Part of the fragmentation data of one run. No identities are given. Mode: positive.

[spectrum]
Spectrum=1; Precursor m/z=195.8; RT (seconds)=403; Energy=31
[164.0, 100]
[177.1, 2]
[178.1, 3]

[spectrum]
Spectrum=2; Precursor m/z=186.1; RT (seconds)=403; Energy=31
[77.0, 7]
[95.1, 10]
[97.2, 3]
[100.2, 3]
[104.0, 9]
[109.2, 2]
[110.1, 61]
[111.2, 8]
[114.2, 2]
[115.2, 2]
[120.0, 14]
[123.2, 13]
[125.1, 5]
[126.1, 7]
[138.1, 4]
[139.1, 14]
[140.1, 9]
[141.0, 4]
[142.3, 4]
[143.1, 18]
[144.2, 5]
[149.2, 6]
[150.1, 3]
[151.1, 10]
[153.0, 7]
[154.0, 11]
[155.0, 2]
[157.0, 17]
[158.1, 8]
[159.1, 2]
[167.1, 66]
[168.2, 49]
[169.1, 74]
[170.1, 100]

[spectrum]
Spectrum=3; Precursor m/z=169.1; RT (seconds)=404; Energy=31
[107.1, 8]
[109.2, 6]
[122.2, 2]
[123.1, 14]
[125.2, 3]
[126.1, 3]
[133.2, 2]
[137.0, 11]
[140.3, 6]
[141.1, 38]
[149.0, 2]
[150.2, 14]
[151.1, 100]
[152.2, 8]

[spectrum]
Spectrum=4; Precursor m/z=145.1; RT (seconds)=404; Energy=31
[85.1, 49]
[86.1, 3]
[98.3, 3]
[99.1, 24]
[103.2, 3]
[127.0, 100]

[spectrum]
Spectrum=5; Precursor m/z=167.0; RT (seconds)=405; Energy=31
[81.2, 3]
[83.1, 3]
[93.2, 4]
[95.1, 3]
[105.0, 11]
[107.2, 10]
[108.1, 3]
[109.1, 5]
[111.0, 2]
[120.1, 49]
[121.1, 79]
[122.1, 4]
[123.1, 19]
[124.1, 9]
[125.2, 12]
[129.1, 2]
[130.1, 4]
[132.0, 5]
[133.2, 2]
[134.0, 13]
[135.0, 100]
[136.1, 11]
[137.1, 5]
[138.1, 32]
[139.2, 34]
[140.2, 4]
[148.1, 18]
[149.1, 91]
[150.1, 13]
[153.0, 4]
[167.0, 3]

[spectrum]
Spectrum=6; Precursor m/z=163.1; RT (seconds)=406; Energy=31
[89.2, 21]
[101.2, 6]
[103.1, 3]
[105.1, 4]
[107.1, 84]
[116.1, 5]
[117.1, 16]
[118.0, 22]
[119.0, 6]
[121.2, 2]
[130.0, 10]
[131.1, 15]
[132.0, 100]
[134.0, 57]
[135.0, 5]
[144.0, 6]
[145.0, 24]
[146.1, 4]
[147.1, 3]
[150.0, 6]

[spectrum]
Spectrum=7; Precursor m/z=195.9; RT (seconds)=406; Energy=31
[164.0, 100]
[177.1, 2]
[178.0, 3]

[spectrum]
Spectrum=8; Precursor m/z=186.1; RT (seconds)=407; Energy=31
[73.3, 3]
[77.1, 5]
[95.1, 10]
[100.1, 2]
[104.0, 9]
[110.2, 51]
[111.2, 11]
[120.1, 13]
[123.1, 12]
[125.2, 4]
[126.1, 6]
[138.4, 5]
[139.1, 10]
[140.1, 9]
[141.1, 4]
[142.9, 24]
[144.0, 3]
[149.1, 6]
[150.2, 4]
[151.1, 12]
[153.1, 5]
[154.0, 5]
[157.1, 12]
[158.1, 6]
[167.1, 56]
[168.3, 44]
[169.1, 57]
[170.0, 100]

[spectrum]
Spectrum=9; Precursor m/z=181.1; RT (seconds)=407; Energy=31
[132.3, 4]
[133.2, 50]
[134.1, 84]
[135.1, 22]
[149.0, 100]
[152.1, 9]
[153.2, 3]
[161.1, 2]
[162.1, 8]
[163.1, 20]
[164.2, 3]

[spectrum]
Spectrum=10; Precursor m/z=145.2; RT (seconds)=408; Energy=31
[85.1, 49]
[86.2, 3]
[98.3, 3]
[99.1, 23]
[103.2, 3]
[127.1, 100]

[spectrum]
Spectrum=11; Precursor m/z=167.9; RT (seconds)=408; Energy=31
[81.3, 2]
[95.1, 3]
[97.2, 5]
[105.1, 5]
[107.1, 11]
[109.3, 4]
[111.1, 2]
[121.1, 38]
[122.1, 20]
[123.2, 12]
[124.2, 5]
[125.1, 10]
[126.2, 7]
[130.0, 2]
[131.1, 4]
[131.9, 4]
[135.0, 26]
[136.1, 7]
[138.3, 4]
[139.1, 29]
[140.1, 23]
[141.2, 3]
[149.1, 55]
[150.0, 100]
[151.2, 22]

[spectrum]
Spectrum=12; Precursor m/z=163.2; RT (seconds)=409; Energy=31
[89.2, 17]
[101.1, 3]
[103.1, 2]
[105.1, 5]
[107.1, 59]
[116.1, 2]
[117.1, 13]
[118.0, 26]
[119.0, 6]
[121.2, 2]
[127.1, 2]
[130.0, 3]
[131.2, 11]
[132.1, 100]
[134.0, 67]
[135.1, 5]
[136.1, 2]
[144.0, 3]
[145.1, 20]
[146.0, 8]
[147.1, 4]
[150.0, 7]

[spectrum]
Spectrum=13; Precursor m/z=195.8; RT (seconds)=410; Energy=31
[149.0, 3]
[163.9, 100]
[177.1, 5]
[178.1, 6]
[181.6, 2]

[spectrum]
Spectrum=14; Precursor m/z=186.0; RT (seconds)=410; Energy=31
[74.2, 2]
[77.1, 6]
[95.1, 7]
[97.2, 2]
[100.1, 2]
[104.2, 12]
[110.1, 57]
[111.2, 6]
[120.1, 17]
[123.1, 14]
[125.0, 4]
[126.0, 5]
[138.1, 5]
[139.2, 11]
[140.1, 9]
[141.2, 4]
[142.9, 20]
[144.1, 3]
[149.1, 5]
[150.2, 3]
[151.2, 7]
[153.0, 5]
[153.9, 3]
[157.1, 12]
[158.2, 6]
[167.1, 57]
[168.3, 38]
[169.1, 58]
[170.0, 100]

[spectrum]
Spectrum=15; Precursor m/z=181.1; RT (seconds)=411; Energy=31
[132.1, 3]
[133.2, 62]
[134.1, 100]
[135.2, 24]
[138.2, 2]
[149.0, 52]
[152.1, 13]
[153.1, 4]
[162.0, 12]
[163.0, 24]
[164.2, 3]

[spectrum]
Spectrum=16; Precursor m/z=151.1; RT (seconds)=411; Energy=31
[89.2, 5]
[91.2, 7]
[93.2, 11]
[95.2, 5]
[104.4, 3]
[105.1, 9]
[107.1, 98]
[109.1, 59]
[121.3, 3]
[122.1, 12]
[123.1, 80]
[124.2, 7]
[131.9, 100]
[133.0, 98]
[134.1, 6]

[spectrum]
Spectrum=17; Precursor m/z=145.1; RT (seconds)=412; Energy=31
[85.1, 54]
[86.2, 4]
[98.3, 2]
[99.1, 23]
[103.1, 4]
[127.0, 100]

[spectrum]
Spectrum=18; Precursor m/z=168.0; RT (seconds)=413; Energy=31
[98.2, 2]
[105.1, 5]
[107.1, 6]
[109.1, 2]
[111.1, 2]
[121.1, 26]
[122.2, 12]
[123.1, 11]
[124.1, 3]
[125.1, 7]
[126.2, 2]
[131.2, 3]
[135.1, 11]
[136.1, 3]
[139.1, 16]
[140.2, 17]
[149.0, 37]
[150.0, 100]
[151.1, 21]

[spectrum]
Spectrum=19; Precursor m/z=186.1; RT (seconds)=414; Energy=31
[77.1, 7]
[95.0, 7]
[104.1, 11]
[110.1, 50]
[111.2, 6]
[114.2, 2]
[115.2, 2]
[120.1, 15]
[123.2, 13]
[125.1, 2]
[126.1, 4]
[138.1, 3]
[139.1, 15]
[140.2, 7]
[141.1, 4]
[142.9, 22]
[144.0, 4]
[146.0, 2]
[149.2, 4]
[150.3, 2]
[151.2, 8]
[153.1, 3]
[154.1, 4]
[157.1, 12]
[158.2, 4]
[167.1, 53]
[168.3, 40]
[169.1, 63]
[170.1, 100]

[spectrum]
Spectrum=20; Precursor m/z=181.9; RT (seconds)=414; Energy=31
[133.1, 44]
[134.2, 100]
[135.1, 40]
[136.1, 6]
[149.0, 13]
[153.1, 3]
[154.2, 9]
[162.0, 3]
[163.1, 9]
[164.0, 14]

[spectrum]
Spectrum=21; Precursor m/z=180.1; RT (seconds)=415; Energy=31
[105.1, 5]
[112.2, 2]
[120.3, 3]
[121.2, 3]
[123.2, 3]
[132.3, 15]
[133.1, 81]
[134.1, 91]
[135.1, 22]
[136.2, 2]
[137.1, 3]
[138.0, 2]
[145.1, 2]
[147.0, 8]
[148.1, 4]
[149.3, 4]
[151.0, 63]
[152.1, 36]
[153.1, 3]
[161.0, 17]
[162.0, 50]
[163.1, 100]
[165.2, 3]

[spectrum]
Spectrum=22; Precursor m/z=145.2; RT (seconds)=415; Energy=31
[85.2, 56]
[86.1, 4]
[98.3, 2]
[99.2, 25]
[102.1, 2]
[103.1, 3]
[127.0, 100]
[128.1, 2]

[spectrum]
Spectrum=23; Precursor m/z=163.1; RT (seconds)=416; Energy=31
[89.1, 27]
[101.2, 7]
[103.2, 3]
[105.1, 5]
[107.1, 100]
[116.1, 2]
[117.1, 23]
[118.0, 17]
[119.1, 10]
[121.2, 3]
[127.2, 4]
[130.0, 4]
[131.3, 14]
[132.0, 68]
[133.3, 5]
[134.0, 40]
[135.1, 8]
[136.1, 3]
[144.0, 7]
[145.1, 33]
[146.1, 17]
[147.1, 6]
[149.2, 3]
[150.0, 4]

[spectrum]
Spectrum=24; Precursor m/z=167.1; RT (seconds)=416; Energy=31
[81.1, 4]
[93.3, 4]
[95.2, 3]
[97.3, 3]
[105.1, 14]
[106.5, 4]
[107.2, 12]
[108.2, 3]
[109.2, 3]
[110.1, 4]
[111.2, 7]
[116.1, 3]
[120.1, 47]
[121.1, 100]
[122.2, 6]
[123.0, 15]
[124.2, 10]
[125.1, 12]
[126.2, 4]
[130.1, 3]
[131.2, 6]
[132.1, 3]
[134.0, 4]
[135.1, 19]
[136.1, 6]
[137.3, 5]
[138.1, 32]
[139.1, 43]
[140.2, 12]
[148.1, 23]
[149.0, 90]
[150.1, 13]
[152.0, 2]

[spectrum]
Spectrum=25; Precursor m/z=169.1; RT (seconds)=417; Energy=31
[95.1, 2]
[107.2, 6]
[109.2, 7]
[123.1, 17]
[124.0, 2]
[125.1, 3]
[126.1, 3]
[137.0, 3]
[140.3, 8]
[141.1, 50]
[150.2, 13]
[151.1, 100]
[152.1, 5]

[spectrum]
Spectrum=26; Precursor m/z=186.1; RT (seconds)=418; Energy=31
[77.0, 8]
[85.1, 2]
[95.0, 10]
[97.1, 2]
[104.1, 11]
[110.1, 51]
[111.2, 6]
[114.1, 2]
[120.1, 14]
[123.2, 11]
[125.1, 5]
[126.2, 5]
[138.2, 5]
[139.1, 14]
[140.2, 10]
[141.1, 2]
[142.9, 21]
[144.0, 3]
[146.0, 3]
[149.1, 6]
[151.2, 9]
[153.1, 5]
[154.1, 3]
[157.1, 13]
[158.2, 5]
[167.1, 64]
[168.2, 44]
[169.1, 55]
[170.1, 100]

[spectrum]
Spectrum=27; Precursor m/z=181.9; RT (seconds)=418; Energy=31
[133.1, 44]
[134.1, 100]
[135.1, 42]
[136.1, 5]
[149.1, 5]
[153.1, 4]
[154.2, 10]
[160.9, 2]
[162.0, 3]
[163.3, 12]
[164.1, 16]

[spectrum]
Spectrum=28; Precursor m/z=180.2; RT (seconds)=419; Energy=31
[105.1, 3]
[112.2, 2]
[123.2, 2]
[132.0, 7]
[133.1, 79]
[134.1, 96]
[135.1, 24]
[145.1, 5]
[147.9, 2]
[150.1, 3]
[151.0, 27]
[152.1, 27]
[153.1, 5]
[161.2, 14]
[162.0, 43]
[163.0, 100]

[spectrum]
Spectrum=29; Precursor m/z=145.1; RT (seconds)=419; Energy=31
[85.1, 54]
[86.2, 4]
[99.1, 25]
[102.0, 2]
[103.1, 3]
[127.1, 100]

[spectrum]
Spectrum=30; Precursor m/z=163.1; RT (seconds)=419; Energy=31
[89.1, 28]
[101.0, 7]
[105.1, 3]
[107.1, 100]
[116.2, 3]
[117.1, 18]
[118.1, 5]
[119.0, 7]
[121.1, 3]
[127.1, 4]
[130.0, 3]
[131.0, 7]
[132.1, 28]
[134.0, 14]
[135.0, 7]
[136.1, 2]
[144.0, 9]
[145.1, 25]
[146.0, 16]
[147.1, 4]

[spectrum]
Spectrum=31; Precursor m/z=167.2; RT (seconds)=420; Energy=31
[81.0, 3]
[83.2, 4]
[95.2, 2]
[105.2, 10]
[107.1, 12]
[108.3, 3]
[109.2, 9]
[110.1, 3]
[111.1, 7]
[116.1, 2]
[120.1, 24]
[121.2, 100]
[122.2, 3]
[123.1, 19]
[124.1, 10]
[125.2, 15]
[126.1, 9]
[130.0, 3]
[131.2, 4]
[132.2, 4]
[135.0, 11]
[136.1, 7]
[138.1, 18]
[139.1, 44]
[140.1, 13]
[148.1, 11]
[149.1, 95]
[150.1, 29]
[151.2, 3]

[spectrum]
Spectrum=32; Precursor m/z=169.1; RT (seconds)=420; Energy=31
[107.2, 7]
[109.2, 7]
[122.0, 3]
[123.2, 16]
[125.1, 3]
[126.2, 3]
[133.2, 2]
[137.0, 2]
[140.1, 6]
[141.1, 48]
[150.4, 16]
[151.1, 100]
[152.1, 7]

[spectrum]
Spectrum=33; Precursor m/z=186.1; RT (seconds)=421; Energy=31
[77.1, 7]
[95.1, 9]
[100.1, 2]
[104.1, 10]
[110.1, 37]
[111.2, 6]
[120.0, 13]
[123.1, 10]
[125.0, 4]
[126.2, 2]
[127.1, 2]
[138.3, 2]
[139.2, 11]
[140.1, 8]
[141.1, 3]
[142.3, 4]
[143.0, 15]
[144.1, 3]
[146.0, 3]
[149.2, 4]
[151.1, 6]
[153.1, 2]
[154.2, 2]
[157.1, 12]
[158.1, 4]
[167.1, 44]
[168.2, 30]
[169.1, 38]
[170.1, 100]

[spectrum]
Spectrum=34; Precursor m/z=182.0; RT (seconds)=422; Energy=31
[133.1, 45]
[134.1, 100]
[135.1, 38]
[136.1, 5]
[149.1, 3]
[153.1, 3]
[154.2, 8]
[162.0, 3]
[163.2, 11]
[164.0, 27]

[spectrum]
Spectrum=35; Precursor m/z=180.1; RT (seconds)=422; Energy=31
[105.2, 4]
[112.1, 2]
[121.1, 2]
[123.2, 3]
[132.3, 7]
[133.1, 75]
[134.2, 70]
[135.2, 16]
[137.1, 4]
[138.1, 4]
[145.1, 4]
[147.0, 4]
[150.1, 3]
[151.0, 39]
[152.1, 28]
[153.1, 3]
[161.1, 17]
[162.0, 58]
[163.0, 100]
[165.2, 3]

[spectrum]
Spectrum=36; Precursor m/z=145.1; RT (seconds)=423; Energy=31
[85.1, 56]
[86.1, 4]
[99.1, 23]
[102.0, 2]
[103.1, 3]
[127.0, 100]

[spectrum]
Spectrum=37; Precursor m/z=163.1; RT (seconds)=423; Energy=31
[89.1, 29]
[101.1, 8]
[105.1, 3]
[107.1, 100]
[117.1, 18]
[118.0, 4]
[119.0, 7]
[121.2, 3]
[127.1, 3]
[131.1, 5]
[132.0, 17]
[134.0, 10]
[135.1, 6]
[136.0, 3]
[144.1, 11]
[145.1, 26]
[146.0, 21]
[147.1, 4]

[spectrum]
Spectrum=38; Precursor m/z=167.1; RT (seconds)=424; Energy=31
[81.2, 2]
[93.2, 4]
[95.1, 5]
[97.2, 4]
[105.2, 11]
[107.2, 13]
[109.1, 7]
[111.2, 6]
[117.1, 4]
[120.1, 57]
[121.1, 100]
[122.1, 8]
[123.1, 17]
[124.1, 17]
[125.1, 13]
[126.0, 4]
[130.2, 5]
[131.1, 4]
[134.9, 8]
[136.0, 6]
[137.2, 6]
[138.1, 33]
[139.1, 44]
[140.1, 11]
[147.1, 2]
[148.2, 26]
[149.1, 92]
[150.1, 18]
[151.1, 3]

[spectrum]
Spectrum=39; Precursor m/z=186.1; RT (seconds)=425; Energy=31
[77.1, 7]
[95.0, 8]
[100.1, 3]
[104.0, 11]
[110.1, 38]
[111.1, 6]
[120.1, 14]
[123.2, 8]
[125.2, 3]
[126.2, 4]
[138.2, 3]
[139.1, 10]
[140.1, 6]
[141.1, 2]
[143.0, 16]
[146.1, 2]
[149.1, 4]
[151.1, 8]
[153.0, 4]
[157.1, 13]
[158.1, 5]
[167.1, 51]
[168.2, 30]
[169.1, 40]
[170.0, 100]

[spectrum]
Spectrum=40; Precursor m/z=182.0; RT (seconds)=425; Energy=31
[133.1, 45]
[134.1, 100]
[135.1, 39]
[136.1, 4]
[153.1, 3]
[154.1, 9]
[161.1, 2]
[162.1, 3]
[163.2, 12]
[164.0, 29]
[165.1, 2]

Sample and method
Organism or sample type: Rattus norvegicus
Instrument: Thermo Q Exactive Orbitrap
Material: brain tissue
Method: positive mode, reversed phase C18-PFP
Run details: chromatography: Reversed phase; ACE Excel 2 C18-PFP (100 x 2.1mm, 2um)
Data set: Cocaine administration and withdrawal
Accession: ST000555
